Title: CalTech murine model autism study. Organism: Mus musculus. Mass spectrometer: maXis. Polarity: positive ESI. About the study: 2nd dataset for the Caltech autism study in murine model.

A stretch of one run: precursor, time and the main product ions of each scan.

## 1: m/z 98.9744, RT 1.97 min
97.9670 / 3
98.8519 / 3
98.9746 / 100

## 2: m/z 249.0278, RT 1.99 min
98.9745 / 25
100.9902 / 16
127.0308 / 7
142.9999 / 6
175.0728 / 6
188.9819 / 7
189.0080 / 60
190.0005 / 12
207.0182 / 100
208.0374 / 6

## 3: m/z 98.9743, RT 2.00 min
97.9720 / 6
98.9740 / 100
99.0409 / 3

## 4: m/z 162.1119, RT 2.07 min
84.9568 / 17
98.9752 / 10
100.9687 / 9
102.9664 / 12
115.9145 / 14
134.9900 / 13
144.0703 / 12
144.9805 / 16
145.0045 / 21
162.1091 / 100

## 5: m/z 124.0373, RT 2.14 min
80.0491 / 10
81.0541 / 11
96.0434 / 27
115.9684 / 12
124.0382 / 100

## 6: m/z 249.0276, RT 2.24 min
98.9732 / 30
131.0002 / 17
136.0545 / 13
142.9991 / 13
144.9620 / 15
184.1073 / 18
189.0034 / 100
207.0177 / 65
225.0266 / 20
226.0240 / 16

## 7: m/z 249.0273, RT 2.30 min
97.0157 / 15
130.9750 / 16
136.0605 / 30
143.0006 / 33
158.9804 / 14
160.9847 / 15
177.0166 / 15
189.0052 / 58
201.0729 / 15
207.0173 / 100

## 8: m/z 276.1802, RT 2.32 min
85.0257 / 16
98.9746 / 21
155.9739 / 19
161.0033 / 19
173.9848 / 19
174.9624 / 17
189.0056 / 17
195.0158 / 33
215.9908 / 18
276.1784 / 100

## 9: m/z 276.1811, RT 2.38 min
85.0260 / 19
98.9760 / 25
109.0675 / 14
155.9712 / 24
177.0083 / 30
185.1291 / 12
189.0024 / 36
207.0166 / 18
237.0300 / 14
276.1823 / 100

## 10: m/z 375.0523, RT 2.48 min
80.0029 / 21
97.0296 / 21
136.0587 / 72
148.9974 / 19
229.0652 / 14
274.9896 / 17
276.0761 / 15
334.9918 / 19
356.0544 / 15
375.0496 / 100

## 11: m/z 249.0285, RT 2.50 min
98.9540 / 15
98.9748 / 25
142.9980 / 39
146.0698 / 15
161.0119 / 36
183.0127 / 15
189.0023 / 56
190.0187 / 18
190.9954 / 22
207.0154 / 100

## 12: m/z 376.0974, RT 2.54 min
128.0046 / 17
136.0052 / 15
136.0581 / 100
137.0635 / 23
143.1167 / 15
146.0235 / 13
183.0828 / 13
205.0979 / 15
313.9649 / 18
376.0984 / 32

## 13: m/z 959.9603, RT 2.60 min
389.9035 / 11
423.7901 / 12
696.4460 / 15
737.1055 / 12
791.8855 / 18
793.6910 / 19
830.8281 / 15
856.5328 / 12
872.7980 / 18
959.9680 / 100

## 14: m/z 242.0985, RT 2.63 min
98.9739 / 12
116.9709 / 5
155.9711 / 15
156.9979 / 6
158.9927 / 5
173.9868 / 7
175.0099 / 5
195.0281 / 7
225.1702 / 6
242.1002 / 100

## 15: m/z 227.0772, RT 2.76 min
98.9764 / 10
110.0678 / 11
116.9859 / 12
136.9269 / 12
140.0006 / 11
143.9645 / 12
158.0089 / 19
161.9616 / 13
210.0649 / 14
227.0800 / 100

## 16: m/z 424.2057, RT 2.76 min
90.0549 / 11
188.0724 / 49
202.1069 / 18
205.0942 / 55
206.1109 / 10
215.9883 / 10
220.1162 / 100
345.9706 / 11
389.1011 / 10
422.1332 / 10

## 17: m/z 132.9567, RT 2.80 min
86.0937 / 100
117.0544 / 92
121.0141 / 71
130.0616 / 16
132.9532 / 24

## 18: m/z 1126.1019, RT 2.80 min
146.0580 / 8
188.0692 / 59
189.0710 / 13
205.0953 / 100
206.1011 / 7
249.0625 / 4
789.9837 / 6
922.0098 / 38
923.0262 / 7

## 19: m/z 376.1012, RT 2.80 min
136.0607 / 100
137.0607 / 11
195.9801 / 13
206.9269 / 13
237.0523 / 16
246.0680 / 11
276.0728 / 20
318.0897 / 24
374.0515 / 12
376.1051 / 74

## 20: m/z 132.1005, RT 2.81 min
86.0791 / 58
86.0940 / 80
101.0155 / 49
104.0020 / 55
108.9892 / 71
114.1089 / 40
117.0535 / 100
129.0298 / 55
130.0633 / 84

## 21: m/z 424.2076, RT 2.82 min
91.0575 / 15
136.0589 / 19
205.0930 / 22
220.1174 / 100
308.1090 / 14
334.1787 / 13
343.0906 / 16
357.1178 / 13
370.1535 / 15
422.1537 / 15

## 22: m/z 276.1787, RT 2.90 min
85.0683 / 11
103.0366 / 14
115.0739 / 23
145.0547 / 11
155.9718 / 13
164.9276 / 10
193.0340 / 10
204.1232 / 14
237.0108 / 17
276.1761 / 100

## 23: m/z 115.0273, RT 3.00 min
88.0213 / 100
97.9911 / 42
110.9737 / 68

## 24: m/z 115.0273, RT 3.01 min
77.0119 / 60
90.9487 / 100
97.0600 / 56
98.9829 / 62
100.9443 / 58
108.9591 / 44

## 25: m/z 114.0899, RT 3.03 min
90.9281 / 7
97.9887 / 5
100.9420 / 9
102.9642 / 8
108.9606 / 8
114.0894 / 100

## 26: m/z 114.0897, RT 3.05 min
113.1038 / 7
113.9600 / 38
114.0905 / 100

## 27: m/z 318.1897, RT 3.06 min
86.0959 / 14
115.0719 / 17
130.0494 / 19
162.9897 / 15
237.0027 / 22
295.8921 / 16
308.1155 / 17
309.0762 / 15
316.2015 / 14
318.1933 / 100

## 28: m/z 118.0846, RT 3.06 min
98.0146 / 6
113.9638 / 4
118.0853 / 100

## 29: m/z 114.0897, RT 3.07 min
96.9473 / 6
97.9921 / 9
100.0120 / 12
100.9425 / 15
114.0904 / 100

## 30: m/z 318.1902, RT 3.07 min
166.1775 / 11
186.0278 / 10
203.1000 / 16
226.8500 / 12
236.0007 / 10
241.1024 / 14
260.1262 / 11
316.2102 / 10
316.6643 / 12
318.1871 / 100

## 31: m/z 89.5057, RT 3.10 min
77.9998 / 12
84.5006 / 13
86.0049 / 6
87.0031 / 100

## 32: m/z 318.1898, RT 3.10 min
110.0729 / 9
120.0789 / 8
177.0004 / 7
179.0603 / 7
185.0990 / 7
249.0096 / 7
257.0666 / 7
259.1143 / 8
292.1914 / 10
318.1896 / 100

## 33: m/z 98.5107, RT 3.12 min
87.0070 / 92
97.0094 / 100

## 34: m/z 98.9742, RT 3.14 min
77.9980 / 19
87.0050 / 24
96.0029 / 6
97.0095 / 15
98.9745 / 100

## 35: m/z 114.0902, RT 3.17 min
89.9010 / 6
90.9456 / 6
92.9522 / 5
100.9424 / 5
114.0888 / 100

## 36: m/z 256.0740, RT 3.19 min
111.9820 / 11
112.0485 / 100
113.0511 / 11
113.9640 / 10
142.9521 / 11
155.9723 / 62
208.0301 / 11
215.9920 / 14
254.1182 / 25
256.0723 / 17

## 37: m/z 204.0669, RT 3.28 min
128.9862 / 16
140.0029 / 10
145.0495 / 15
158.9688 / 15
163.0168 / 13
176.9791 / 10
183.0249 / 18
187.0916 / 11
188.0651 / 53
204.0652 / 100

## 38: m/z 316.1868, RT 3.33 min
110.0713 / 92
129.1016 / 57
130.0858 / 71
147.1100 / 100
169.1287 / 71
197.1231 / 59
253.1353 / 66
267.1439 / 57
292.8499 / 75
316.1826 / 91

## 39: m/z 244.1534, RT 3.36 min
85.0276 / 22
101.0619 / 26
117.0672 / 10
153.9370 / 12
155.9727 / 12
174.9898 / 16
175.9716 / 18
185.0750 / 25
191.0169 / 15
244.1500 / 100

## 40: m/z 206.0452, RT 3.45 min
86.0044 / 6
98.9725 / 6
114.0876 / 8
118.0658 / 9
132.0086 / 59
160.0428 / 33
165.0153 / 6
188.0679 / 21
189.0078 / 6
206.0467 / 100

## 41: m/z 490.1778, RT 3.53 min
129.0998 / 12
171.0560 / 14
171.1069 / 7
187.1077 / 6
199.1121 / 5
246.1725 / 6
290.1118 / 8
462.1792 / 9
488.2495 / 11
490.1774 / 100

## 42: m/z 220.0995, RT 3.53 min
91.0390 / 12
98.9757 / 37
148.0436 / 13
159.0401 / 12
176.0697 / 29
186.9922 / 14
198.0898 / 13
202.1105 / 15
212.1196 / 14
220.0978 / 100

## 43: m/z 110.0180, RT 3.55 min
76.9996 / 18
77.9959 / 25
87.0030 / 100
90.0043 / 31
98.0133 / 46
99.0121 / 17
100.0130 / 21

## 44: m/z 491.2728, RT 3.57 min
129.1062 / 27
286.1857 / 23
294.9005 / 18
334.0310 / 27
442.6963 / 19
463.2325 / 20
485.2104 / 18
488.2498 / 29
489.1449 / 18
491.2689 / 100

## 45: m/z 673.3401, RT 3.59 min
144.0641 / 12
147.0923 / 10
155.0818 / 10
204.0892 / 8
217.1174 / 44
470.2622 / 28
525.2885 / 9
622.5863 / 7
670.3353 / 7
673.3434 / 100

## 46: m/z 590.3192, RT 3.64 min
84.0438 / 5
84.0785 / 6
129.1005 / 25
130.1053 / 5
240.1324 / 7
275.1711 / 4
286.1435 / 5
442.2270 / 4
587.2914 / 4
590.3219 / 100

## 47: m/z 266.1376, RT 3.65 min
85.0269 / 20
120.0814 / 5
144.0991 / 4
166.0855 / 7
179.0293 / 3
207.0656 / 17
208.0668 / 3
209.0774 / 5
241.7256 / 3
266.1390 / 100

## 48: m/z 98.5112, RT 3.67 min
87.0033 / 66
96.0097 / 100

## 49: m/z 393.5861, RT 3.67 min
86.0970 / 7
136.0606 / 100
137.0620 / 14
172.0854 / 8
243.0878 / 15
244.0910 / 6
341.1310 / 9
348.0687 / 44
349.0669 / 7
359.1344 / 7

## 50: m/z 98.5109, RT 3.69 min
77.9973 / 70
87.0066 / 100
96.1247 / 52

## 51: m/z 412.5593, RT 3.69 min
136.0604 / 100
137.0574 / 22
156.0995 / 26
213.1238 / 20
335.0582 / 20
378.2195 / 20
381.2049 / 20
397.0183 / 40
410.1875 / 24
410.3082 / 24

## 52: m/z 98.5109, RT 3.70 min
77.9982 / 25
82.0117 / 19
86.9889 / 13
87.0040 / 100
96.0050 / 41

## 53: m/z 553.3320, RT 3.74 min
130.0840 / 4
147.1107 / 6
169.1313 / 12
197.1255 / 7
246.1767 / 6
308.1608 / 7
343.2353 / 16
527.5126 / 5
551.2639 / 8
553.3359 / 100

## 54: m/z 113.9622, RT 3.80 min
90.9461 / 25
100.9474 / 11
102.0326 / 15
102.9490 / 9
113.9636 / 100

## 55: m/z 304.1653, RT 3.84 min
85.0289 / 38
99.0826 / 67
159.0909 / 19
188.0701 / 55
189.0702 / 43
205.0973 / 65
206.0928 / 17
213.1055 / 19
286.0976 / 17
302.1983 / 100

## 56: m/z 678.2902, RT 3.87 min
86.0947 / 23
147.0908 / 75
148.0964 / 19
359.1004 / 38
443.1776 / 21
449.0274 / 16
517.1776 / 20
520.1078 / 18
675.2293 / 20
678.2904 / 100

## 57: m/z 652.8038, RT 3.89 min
102.0543 / 9
129.1026 / 38
213.0848 / 16
226.1120 / 9
258.1531 / 9
333.1287 / 9
387.1666 / 9
649.2968 / 10
650.3118 / 18
652.8077 / 100

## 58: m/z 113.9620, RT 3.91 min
90.9479 / 22
95.0322 / 10
100.9431 / 8
108.9503 / 8
113.9628 / 100

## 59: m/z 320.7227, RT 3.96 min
86.0932 / 24
129.1001 / 21
130.0831 / 9
143.1154 / 100
147.1124 / 17
171.1113 / 44
191.0852 / 9
244.1651 / 45
319.1227 / 12
320.7259 / 20

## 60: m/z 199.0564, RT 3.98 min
98.9762 / 22
116.9829 / 12
117.0618 / 10
143.0083 / 8
146.0618 / 7
157.0271 / 8
158.9957 / 10
177.0050 / 15
195.0188 / 27
199.0576 / 100
